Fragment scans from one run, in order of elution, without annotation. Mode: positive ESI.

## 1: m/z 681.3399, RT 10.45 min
strong (>30%): 479.2418 579.2916 580.2988 581.3087
medium (5-30%): 158.9671 174.0829 194.0855 226.9501 252.8757 253.8800 295.3284 330.2041 362.9259 398.1876 427.1895 430.2638 449.2514 460.3014 474.2406 475.2091 478.2378 502.2325 521.2917 527.8796 551.2485 552.2645 552.3145 565.2831 566.2836 575.2639 576.2640 607.2890 663.4558 677.4579 678.4916 679.3883

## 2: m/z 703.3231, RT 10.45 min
strong (>30%): 226.9504 362.9250 430.9102 579.2963 597.2588 601.2756 602.2856 603.2841
medium (5-30%): 137.0930 216.9193 250.9046 276.2698 333.1002 348.2974 350.2614 385.0954 420.3595 495.5659 501.2330 541.1686 543.2709 566.8932 574.2541 580.2943 587.2639 588.2599 589.2495 599.2567 604.2919 614.2559 616.2919 630.2383 630.2793 671.2827 671.3254 675.3279

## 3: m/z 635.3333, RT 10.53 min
strong (>30%): 235.1449 561.3211 562.3267 563.3372
medium (5-30%): 133.1232 158.9716 226.9655 239.1764 362.9471 366.7195 419.2425 422.3653 430.9471 434.2692 434.3077 435.2697 443.4141 460.2548 461.2632 462.2664 462.2968 473.2642 487.2784 533.2890 534.2957 535.3146 536.3160 560.2568 564.3395 565.3480 569.4227 569.4763 607.3300 607.3679 633.4504 633.4879

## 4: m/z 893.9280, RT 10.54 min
strong (>30%): 494.5987 495.6012
medium (5-30%): 495.3326 496.6048 497.3368
weak (<5%): 153.0633 154.0746 158.9769 206.8495 226.9632 233.1295 254.3100 268.0244 268.1417 305.1258 307.2085 326.9077 352.9542 400.3806 401.3889 422.3553 451.4089 493.7939 499.3844 548.3929 552.3713 570.4330 580.8433 620.3286 680.5103 683.4158 683.4835 766.5511 768.4149 807.4541 830.8611

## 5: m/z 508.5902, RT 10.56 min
strong (>30%): 508.5966
medium (5-30%): 109.1062 193.1008 226.9615 263.1400 270.3245 294.0846 294.3304 306.9006 309.9529 323.9271 419.3870 446.8084 467.3557 468.9922 486.3443 487.8197 505.3796 506.3904 506.5856

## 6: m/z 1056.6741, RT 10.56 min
strong (>30%): 657.3248 658.3287
medium (5-30%): 158.9708 226.9597 294.9659 388.8636 420.1536 430.9171 485.3172 659.3287 763.5298 829.8688 849.3038 855.7487
weak (<5%): 146.1134 318.8888 355.0277 395.1489 403.0056 447.2292 474.1616 504.6988 512.1487 576.7722 592.4894 605.2505 638.2510 656.6446 782.7777 783.5018 788.8537 790.5764 810.6531 967.3665 987.8466 1009.6541

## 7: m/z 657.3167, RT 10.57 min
strong (>30%): 97.1012 103.9631 127.0407 135.0062 158.9618 161.0969 184.8953 213.1837 234.1695 252.8709 267.1858 293.1643 303.2525 320.8680 376.2578 388.8511 397.2554 400.3039 405.7098 415.3437 417.2198 420.7969 456.8363 513.2449 521.3660 521.8933 540.2435 568.8364 592.4590 593.3083 593.8174 611.2798 653.2307 653.4979 655.4732 655.5066

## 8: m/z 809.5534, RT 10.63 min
strong (>30%): 301.0870 497.3067 569.3282 721.4454 722.4510
medium (5-30%): 146.1167 181.0488 184.0336 185.0414 227.0494 239.2355 371.1704 377.2664 385.1837 410.4725 413.2704 415.1498 443.1869 495.2939 498.3222 554.2987 570.3408 571.3320 583.3484 588.3075 597.3629 612.3755 625.3925 626.3925 639.4000 669.4131 679.4373 735.4652 791.5353 792.5327 807.5138

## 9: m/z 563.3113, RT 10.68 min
strong (>30%): 226.9484 433.2044 435.2555 436.2595 447.2198 461.2315 489.2607 534.2631 535.2737 535.2922 536.2756 536.3011 560.3816
medium (5-30%): 157.8399 158.9618 282.3178 362.9308 430.9069 434.2412 437.2845 442.3212 448.2250 463.2370 463.2818 473.3542 507.2773 508.2741 517.2610 518.2619 520.2429 533.2468 537.2784 537.3187 561.2792 561.3362 561.3827

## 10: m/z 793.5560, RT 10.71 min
strong (>30%): 793.5455
medium (5-30%): 149.0004 223.1345 226.9519 423.3471 497.3070 498.3112 537.3041 538.3080 586.2831 592.8179 657.8592
weak (<5%): 127.0406 158.9634 184.0677 194.9996 252.8767 290.7062 301.2004 318.0940 328.6700 388.3457 389.3620 406.8942 424.3510 431.3022 462.3550 535.3064 561.3386 593.3144 657.2994 658.8065 661.5296 729.2468 789.6234 790.6059

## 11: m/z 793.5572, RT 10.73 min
strong (>30%): 497.3073
medium (5-30%): 185.0432 201.0373 202.1477 203.0514 224.8824 226.9514 240.2460 243.0819 252.8704 301.1890 313.2743 319.2282 320.8653 335.2670 360.2097 367.2433 422.3370 424.4838 475.3944 476.3148 479.3211 498.3152 499.3259 508.3188 537.3016 538.3251 539.3068 543.0456 586.2863 617.2164 631.4782 728.7886 732.4457 790.6390 791.5256

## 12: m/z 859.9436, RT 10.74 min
strong (>30%): 494.5641
medium (5-30%): 495.5665 496.5682 793.5363 794.5380
weak (<5%): 158.9591 216.9314 226.9526 245.0906 252.8695 268.1624 294.9421 306.8874 325.1925 359.2131 364.9223 366.3669 368.3884 376.1145 430.9258 472.7422 492.4068 492.5441 493.3250 494.2332 494.3439 494.6768 495.3578 495.4154 498.3156 554.4824 585.2839 631.3292 789.5378 815.5093 816.5208

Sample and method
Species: Cyanobacteria
Acquired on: maXis
Study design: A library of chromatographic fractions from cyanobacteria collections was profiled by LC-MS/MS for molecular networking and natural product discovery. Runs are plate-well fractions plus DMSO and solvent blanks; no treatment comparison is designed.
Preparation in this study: Cyanobacterial extracts fractionated in 96-well plates, analyzed by LC-ESI-qToF MS/MS on a maXis instrument.
Method: LC-ESI-qToF MS/MS, maXis
Title: Cyanobacteria
